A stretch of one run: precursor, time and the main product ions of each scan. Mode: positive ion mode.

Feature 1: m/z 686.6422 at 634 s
#1 m=301.212;h=101
#2 m=315.178;h=51
#3 m=319.225;h=999
#4 m=320.230;h=172
#5 m=321.216;h=68
#6 m=407.325;h=168
#7 m=444.389;h=69
#8 m=683.581;h=54
#9 m=684.639;h=55
#10 m=686.640;h=989

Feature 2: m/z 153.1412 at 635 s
#1 m=96.074;h=44
#2 m=111.096;h=198
#3 m=125.107;h=110
#4 m=153.140;h=999

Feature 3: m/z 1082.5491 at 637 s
#1 m=146.977;h=124
#2 m=627.537;h=97
#3 m=750.526;h=86
#4 m=751.526;h=225
#5 m=752.529;h=112
#6 m=808.589;h=249
#7 m=809.600;h=129
#8 m=810.597;h=999
#9 m=811.614;h=338
#10 m=812.621;h=227

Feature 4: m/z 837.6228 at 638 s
#1 m=146.982;h=674
#2 m=184.074;h=999
#3 m=303.231;h=135
#4 m=652.575;h=141
#5 m=653.551;h=279
#6 m=777.511;h=134
#7 m=777.552;h=195
#8 m=834.594;h=189
#9 m=835.631;h=130
#10 m=837.623;h=300

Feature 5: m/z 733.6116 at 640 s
#1 m=184.019;h=66
#2 m=184.074;h=999
#3 m=364.247;h=175
#4 m=367.196;h=101
#5 m=369.339;h=74
#6 m=449.345;h=90
#7 m=730.564;h=77
#8 m=731.531;h=73
#9 m=731.595;h=157
#10 m=733.605;h=278

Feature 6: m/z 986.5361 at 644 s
#1 m=146.968;h=169
#2 m=146.986;h=203
#3 m=226.943;h=123
#4 m=599.501;h=196
#5 m=723.494;h=483
#6 m=724.500;h=172
#7 m=782.471;h=130
#8 m=782.566;h=999
#9 m=783.580;h=412
#10 m=784.583;h=145

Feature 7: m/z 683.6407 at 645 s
#1 m=149.139;h=55
#2 m=316.194;h=46
#3 m=317.211;h=999
#4 m=318.215;h=290
#5 m=319.223;h=228
#6 m=444.384;h=98
#7 m=446.388;h=46
#8 m=665.632;h=78
#9 m=681.557;h=62
#10 m=683.646;h=107

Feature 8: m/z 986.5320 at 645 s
#1 m=146.983;h=340
#2 m=599.497;h=279
#3 m=723.497;h=362
#4 m=782.565;h=999
#5 m=783.569;h=472
#6 m=810.600;h=121
#7 m=982.822;h=91
#8 m=983.717;h=125
#9 m=983.781;h=140
#10 m=984.751;h=98

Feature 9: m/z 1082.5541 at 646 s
#1 m=627.538;h=142
#2 m=751.533;h=173
#3 m=782.568;h=142
#4 m=808.520;h=129
#5 m=808.575;h=198
#6 m=809.595;h=159
#7 m=810.458;h=138
#8 m=810.602;h=999
#9 m=811.598;h=585
#10 m=812.605;h=127

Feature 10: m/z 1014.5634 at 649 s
#1 m=146.984;h=187
#2 m=627.539;h=161
#3 m=628.545;h=89
#4 m=751.531;h=203
#5 m=752.542;h=109
#6 m=808.583;h=354
#7 m=809.588;h=156
#8 m=810.602;h=999
#9 m=811.590;h=471
#10 m=812.623;h=113

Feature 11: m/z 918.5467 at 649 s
#1 m=146.985;h=595
#2 m=577.516;h=228
#3 m=599.500;h=338
#4 m=600.508;h=293
#5 m=723.501;h=566
#6 m=724.498;h=331
#7 m=782.575;h=931
#8 m=783.572;h=999
#9 m=915.758;h=756
#10 m=916.778;h=489

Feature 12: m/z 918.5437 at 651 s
#1 m=146.982;h=808
#2 m=599.507;h=492
#3 m=600.505;h=284
#4 m=723.480;h=431
#5 m=724.488;h=163
#6 m=782.572;h=999
#7 m=783.570;h=348
#8 m=915.759;h=414
#9 m=916.702;h=171
#10 m=916.765;h=434

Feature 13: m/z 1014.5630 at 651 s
#1 m=146.984;h=211
#2 m=627.529;h=172
#3 m=751.469;h=139
#4 m=751.524;h=272
#5 m=752.515;h=107
#6 m=808.576;h=215
#7 m=809.582;h=99
#8 m=810.596;h=999
#9 m=811.603;h=451
#10 m=812.618;h=120

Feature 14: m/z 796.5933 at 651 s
#1 m=146.984;h=257
#2 m=184.074;h=999
#3 m=369.350;h=124
#4 m=599.500;h=144
#5 m=738.546;h=135
#6 m=782.565;h=487
#7 m=783.563;h=229
#8 m=793.635;h=257
#9 m=794.577;h=269
#10 m=796.593;h=219

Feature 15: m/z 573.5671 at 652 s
#1 m=139.138;h=31
#2 m=158.968;h=28
#3 m=200.930;h=29
#4 m=271.214;h=25
#5 m=289.219;h=25
#6 m=317.245;h=128
#7 m=318.242;h=36
#8 m=336.323;h=26
#9 m=571.390;h=24
#10 m=573.567;h=999

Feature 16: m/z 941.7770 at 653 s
#1 m=146.983;h=415
#2 m=605.550;h=194
#3 m=625.526;h=217
#4 m=749.499;h=166
#5 m=751.525;h=253
#6 m=808.514;h=167
#7 m=808.578;h=577
#8 m=810.597;h=802
#9 m=939.757;h=156
#10 m=941.785;h=999

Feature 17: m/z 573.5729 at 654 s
#1 m=174.976;h=24
#2 m=261.166;h=22
#3 m=289.209;h=27
#4 m=317.247;h=64
#5 m=318.254;h=35
#6 m=437.196;h=25
#7 m=571.515;h=30
#8 m=571.581;h=39
#9 m=573.569;h=999

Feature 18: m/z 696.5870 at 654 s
#1 m=140.071;h=50
#2 m=325.202;h=34
#3 m=329.239;h=38
#4 m=330.209;h=39
#5 m=362.304;h=404
#6 m=363.311;h=68
#7 m=693.566;h=57
#8 m=693.614;h=45
#9 m=694.488;h=33
#10 m=696.590;h=999

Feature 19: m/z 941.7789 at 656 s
#1 m=146.986;h=409
#2 m=627.533;h=295
#3 m=749.505;h=280
#4 m=751.520;h=225
#5 m=808.580;h=354
#6 m=809.595;h=165
#7 m=810.596;h=807
#8 m=811.608;h=156
#9 m=939.735;h=160
#10 m=941.777;h=999

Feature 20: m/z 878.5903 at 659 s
#1 m=146.984;h=770
#2 m=605.551;h=187
#3 m=627.533;h=396
#4 m=628.539;h=119
#5 m=751.529;h=469
#6 m=752.530;h=170
#7 m=808.586;h=186
#8 m=809.585;h=123
#9 m=810.602;h=999
#10 m=811.599;h=404

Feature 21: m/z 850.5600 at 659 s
#1 m=146.983;h=681
#2 m=577.512;h=206
#3 m=599.500;h=423
#4 m=600.498;h=194
#5 m=723.498;h=503
#6 m=724.443;h=119
#7 m=724.503;h=208
#8 m=782.567;h=999
#9 m=783.579;h=513
#10 m=784.586;h=118

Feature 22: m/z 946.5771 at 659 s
#1 m=146.984;h=608
#2 m=627.531;h=336
#3 m=628.541;h=166
#4 m=751.532;h=417
#5 m=752.532;h=240
#6 m=808.585;h=207
#7 m=809.581;h=167
#8 m=810.596;h=999
#9 m=811.606;h=506
#10 m=812.589;h=165

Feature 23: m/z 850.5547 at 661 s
#1 m=146.984;h=844
#2 m=577.506;h=207
#3 m=599.496;h=403
#4 m=600.496;h=186
#5 m=723.495;h=417
#6 m=724.497;h=197
#7 m=782.567;h=999
#8 m=783.500;h=126
#9 m=783.573;h=319
#10 m=784.566;h=110

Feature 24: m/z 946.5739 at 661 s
#1 m=146.984;h=699
#2 m=627.531;h=339
#3 m=628.527;h=229
#4 m=751.522;h=475
#5 m=752.520;h=246
#6 m=808.584;h=278
#7 m=810.594;h=999
#8 m=811.605;h=585
#9 m=812.603;h=176
#10 m=942.789;h=182

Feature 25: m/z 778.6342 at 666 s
#1 m=146.985;h=999
#2 m=164.995;h=98
#3 m=184.078;h=133
#4 m=441.242;h=78
#5 m=577.517;h=401
#6 m=599.503;h=543
#7 m=692.565;h=231
#8 m=693.563;h=110
#9 m=723.492;h=373
#10 m=776.614;h=67

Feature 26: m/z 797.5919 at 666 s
#1 m=146.947;h=132
#2 m=146.982;h=746
#3 m=184.073;h=999
#4 m=613.525;h=138
#5 m=614.556;h=204
#6 m=723.496;h=109
#7 m=736.582;h=98
#8 m=738.554;h=140
#9 m=782.564;h=185
#10 m=795.664;h=99

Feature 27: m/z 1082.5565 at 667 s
#1 m=146.989;h=146
#2 m=226.944;h=128
#3 m=751.513;h=241
#4 m=752.540;h=163
#5 m=782.562;h=135
#6 m=808.596;h=200
#7 m=809.586;h=125
#8 m=810.597;h=999
#9 m=811.600;h=372
#10 m=812.597;h=100

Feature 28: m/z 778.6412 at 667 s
#1 m=146.983;h=999
#2 m=164.998;h=78
#3 m=184.076;h=134
#4 m=265.254;h=83
#5 m=467.250;h=89
#6 m=577.517;h=354
#7 m=599.503;h=544
#8 m=692.567;h=206
#9 m=693.557;h=126
#10 m=723.497;h=358

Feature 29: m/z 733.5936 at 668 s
#1 m=161.132;h=99
#2 m=184.075;h=999
#3 m=185.074;h=152
#4 m=363.252;h=95
#5 m=449.317;h=154
#6 m=449.343;h=157
#7 m=450.333;h=75
#8 m=730.618;h=109
#9 m=731.576;h=311
#10 m=731.605;h=368

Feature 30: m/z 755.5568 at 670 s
#1 m=146.977;h=290
#2 m=184.075;h=999
#3 m=239.243;h=120
#4 m=573.489;h=150
#5 m=574.488;h=101
#6 m=686.641;h=160
#7 m=687.576;h=243
#8 m=687.651;h=167
#9 m=688.570;h=186
#10 m=697.472;h=113

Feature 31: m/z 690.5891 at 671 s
#1 m=319.219;h=93
#2 m=323.226;h=269
#3 m=405.312;h=672
#4 m=406.316;h=188
#5 m=407.322;h=84
#6 m=687.563;h=231
#7 m=687.639;h=178
#8 m=688.580;h=121
#9 m=688.638;h=106
#10 m=690.594;h=999

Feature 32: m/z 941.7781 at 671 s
#1 m=146.984;h=390
#2 m=605.554;h=169
#3 m=627.540;h=162
#4 m=749.509;h=155
#5 m=751.516;h=270
#6 m=808.573;h=374
#7 m=809.582;h=188
#8 m=810.605;h=999
#9 m=939.752;h=177
#10 m=941.787;h=502

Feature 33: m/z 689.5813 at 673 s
#1 m=317.199;h=114
#2 m=318.211;h=71
#3 m=319.216;h=47
#4 m=405.312;h=413
#5 m=406.316;h=94
#6 m=686.563;h=104
#7 m=686.644;h=77
#8 m=687.553;h=92
#9 m=687.597;h=98
#10 m=689.580;h=999

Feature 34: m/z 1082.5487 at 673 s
#1 m=146.979;h=198
#2 m=751.493;h=157
#3 m=752.494;h=118
#4 m=752.534;h=121
#5 m=808.572;h=226
#6 m=809.560;h=108
#7 m=810.599;h=999
#8 m=811.594;h=441
#9 m=812.603;h=123
#10 m=878.583;h=106

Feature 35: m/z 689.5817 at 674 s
#1 m=317.205;h=63
#2 m=318.204;h=65
#3 m=405.307;h=430
#4 m=406.313;h=112
#5 m=686.560;h=64
#6 m=686.637;h=63
#7 m=687.536;h=71
#8 m=687.568;h=87
#9 m=687.635;h=56
#10 m=689.577;h=999

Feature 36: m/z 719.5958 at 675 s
#1 m=147.115;h=54
#2 m=249.125;h=45
#3 m=349.242;h=84
#4 m=351.250;h=999
#5 m=352.254;h=201
#6 m=715.600;h=52
#7 m=716.598;h=119
#8 m=717.501;h=64
#9 m=717.593;h=207
#10 m=719.587;h=560

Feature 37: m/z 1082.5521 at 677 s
#1 m=146.983;h=108
#2 m=226.951;h=114
#3 m=627.518;h=129
#4 m=751.523;h=291
#5 m=808.583;h=263
#6 m=809.561;h=97
#7 m=809.606;h=93
#8 m=810.600;h=999
#9 m=811.600;h=510
#10 m=812.603;h=221

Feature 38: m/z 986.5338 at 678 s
#1 m=146.985;h=516
#2 m=226.956;h=180
#3 m=599.488;h=336
#4 m=723.501;h=447
#5 m=724.497;h=215
#6 m=782.516;h=375
#7 m=782.578;h=999
#8 m=783.564;h=481
#9 m=784.577;h=123
#10 m=810.602;h=159

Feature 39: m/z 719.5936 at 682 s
#1 m=351.248;h=999
#2 m=352.253;h=182
#3 m=353.252;h=23
#4 m=719.593;h=664

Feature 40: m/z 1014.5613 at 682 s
#1 m=146.986;h=222
#2 m=627.526;h=168
#3 m=628.547;h=115
#4 m=751.527;h=239
#5 m=752.524;h=155
#6 m=808.581;h=267
#7 m=809.568;h=125
#8 m=810.496;h=163
#9 m=810.603;h=999
#10 m=811.592;h=398

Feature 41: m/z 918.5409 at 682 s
#1 m=146.983;h=590
#2 m=599.503;h=395
#3 m=600.510;h=149
#4 m=723.491;h=448
#5 m=724.494;h=182
#6 m=782.568;h=999
#7 m=783.569;h=439
#8 m=784.570;h=185
#9 m=915.768;h=215
#10 m=916.734;h=146

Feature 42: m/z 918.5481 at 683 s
#1 m=146.984;h=833
#2 m=577.521;h=269
#3 m=599.493;h=410
#4 m=600.463;h=130
#5 m=600.510;h=234
#6 m=723.486;h=597
#7 m=724.506;h=240
#8 m=782.572;h=999
#9 m=783.571;h=448
#10 m=784.576;h=155

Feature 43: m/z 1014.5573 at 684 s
#1 m=146.984;h=298
#2 m=627.529;h=156
#3 m=628.533;h=99
#4 m=751.518;h=271
#5 m=808.575;h=283
#6 m=809.579;h=123
#7 m=810.495;h=99
#8 m=810.596;h=999
#9 m=811.603;h=506
#10 m=812.604;h=145

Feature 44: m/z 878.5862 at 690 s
#1 m=146.983;h=942
#2 m=605.548;h=235
#3 m=627.532;h=491
#4 m=628.543;h=228
#5 m=749.507;h=186
#6 m=751.527;h=551
#7 m=752.535;h=193
#8 m=808.571;h=234
#9 m=810.600;h=999
#10 m=811.605;h=479

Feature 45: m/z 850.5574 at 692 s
#1 m=146.984;h=786
#2 m=577.519;h=211
#3 m=578.521;h=93
#4 m=599.496;h=463
#5 m=600.498;h=184
#6 m=723.488;h=424
#7 m=724.502;h=178
#8 m=782.566;h=999
#9 m=783.575;h=457
#10 m=784.566;h=145

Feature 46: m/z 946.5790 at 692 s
#1 m=146.984;h=636
#2 m=605.544;h=221
#3 m=627.524;h=289
#4 m=628.523;h=144
#5 m=751.522;h=430
#6 m=752.493;h=149
#7 m=752.529;h=149
#8 m=808.585;h=289
#9 m=810.596;h=999
#10 m=811.601;h=486

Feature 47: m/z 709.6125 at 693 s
#1 m=200.948;h=61
#2 m=337.235;h=60
#3 m=338.242;h=50
#4 m=425.268;h=58
#5 m=425.325;h=116
#6 m=644.595;h=67
#7 m=645.572;h=74
#8 m=706.584;h=61
#9 m=707.576;h=93
#10 m=709.610;h=999

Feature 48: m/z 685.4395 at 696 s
#1 m=109.110;h=52
#2 m=243.214;h=51
#3 m=317.189;h=62
#4 m=317.214;h=132
#5 m=319.226;h=999
#6 m=320.213;h=103
#7 m=321.240;h=58
#8 m=401.296;h=62
#9 m=405.312;h=310
#10 m=685.435;h=642

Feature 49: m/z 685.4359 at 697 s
#1 m=317.214;h=117
#2 m=319.225;h=999
#3 m=320.225;h=108
#4 m=321.244;h=125
#5 m=369.361;h=82
#6 m=405.250;h=108
#7 m=405.307;h=387
#8 m=682.657;h=67
#9 m=683.590;h=81
#10 m=685.443;h=713

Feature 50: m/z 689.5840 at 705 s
#1 m=317.201;h=68
#2 m=319.222;h=354
#3 m=320.231;h=92
#4 m=321.238;h=703
#5 m=322.244;h=115
#6 m=405.312;h=279
#7 m=686.445;h=152
#8 m=687.426;h=54
#9 m=687.568;h=207
#10 m=689.587;h=999

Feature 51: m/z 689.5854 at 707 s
#1 m=303.231;h=72
#2 m=319.225;h=547
#3 m=320.221;h=112
#4 m=321.240;h=970
#5 m=322.242;h=208
#6 m=405.309;h=269
#7 m=686.432;h=117
#8 m=687.433;h=66
#9 m=687.569;h=197
#10 m=689.583;h=999

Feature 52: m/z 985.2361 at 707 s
#1 m=225.040;h=120
#2 m=239.091;h=139
#3 m=299.061;h=293
#4 m=355.076;h=177
#5 m=723.494;h=192
#6 m=724.508;h=126
#7 m=782.571;h=553
#8 m=783.559;h=128
#9 m=784.565;h=118
#10 m=985.236;h=999

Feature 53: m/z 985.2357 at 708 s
#1 m=167.057;h=141
#2 m=239.094;h=196
#3 m=299.064;h=142
#4 m=301.058;h=105
#5 m=355.067;h=159
#6 m=357.064;h=98
#7 m=359.024;h=113
#8 m=782.571;h=269
#9 m=783.574;h=193
#10 m=985.236;h=999

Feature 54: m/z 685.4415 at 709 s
#1 m=317.207;h=141
#2 m=318.208;h=70
#3 m=319.164;h=77
#4 m=319.224;h=999
#5 m=320.212;h=167
#6 m=321.237;h=415
#7 m=329.248;h=52
#8 m=405.304;h=57
#9 m=683.608;h=42
#10 m=685.435;h=423

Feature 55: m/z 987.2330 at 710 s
#1 m=146.984;h=85
#2 m=239.096;h=63
#3 m=240.092;h=48
#4 m=599.504;h=45
#5 m=723.455;h=52
#6 m=723.505;h=75
#7 m=782.567;h=326
#8 m=783.566;h=204
#9 m=985.237;h=999
#10 m=987.234;h=929

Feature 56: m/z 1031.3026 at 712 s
#1 m=146.985;h=85
#2 m=158.972;h=132
#3 m=226.952;h=999
#4 m=239.088;h=117
#5 m=294.942;h=283
#6 m=362.927;h=91
#7 m=689.550;h=96
#8 m=808.563;h=124
#9 m=810.585;h=171
#10 m=811.598;h=107

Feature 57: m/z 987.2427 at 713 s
#1 m=239.095;h=68
#2 m=299.062;h=45
#3 m=357.064;h=46
#4 m=599.502;h=46
#5 m=723.482;h=48
#6 m=782.572;h=256
#7 m=783.575;h=122
#8 m=985.054;h=47
#9 m=985.246;h=990
#10 m=987.240;h=999

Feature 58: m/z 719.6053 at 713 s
#1 m=147.118;h=240
#2 m=161.134;h=273
#3 m=175.152;h=163
#4 m=215.181;h=144
#5 m=350.281;h=280
#6 m=351.252;h=999
#7 m=352.253;h=219
#8 m=369.354;h=549
#9 m=370.357;h=258
#10 m=719.603;h=839

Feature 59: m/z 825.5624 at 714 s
#1 m=146.985;h=308
#2 m=184.073;h=131
#3 m=321.241;h=796
#4 m=322.243;h=119
#5 m=542.252;h=233
#6 m=689.590;h=999
#7 m=690.525;h=141
#8 m=690.585;h=435
#9 m=697.486;h=136
#10 m=823.746;h=145

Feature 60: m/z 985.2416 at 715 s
#1 m=146.982;h=73
#2 m=239.095;h=162
#3 m=299.060;h=105
#4 m=355.064;h=106
#5 m=356.066;h=71
#6 m=359.031;h=106
#7 m=429.087;h=82
#8 m=782.563;h=246
#9 m=783.570;h=113
#10 m=985.240;h=999

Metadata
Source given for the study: animalia
Mass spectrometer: maXis
Preparation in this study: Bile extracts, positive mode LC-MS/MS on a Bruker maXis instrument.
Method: positive mode LC-MS/MS, maXis
Material: bile
Data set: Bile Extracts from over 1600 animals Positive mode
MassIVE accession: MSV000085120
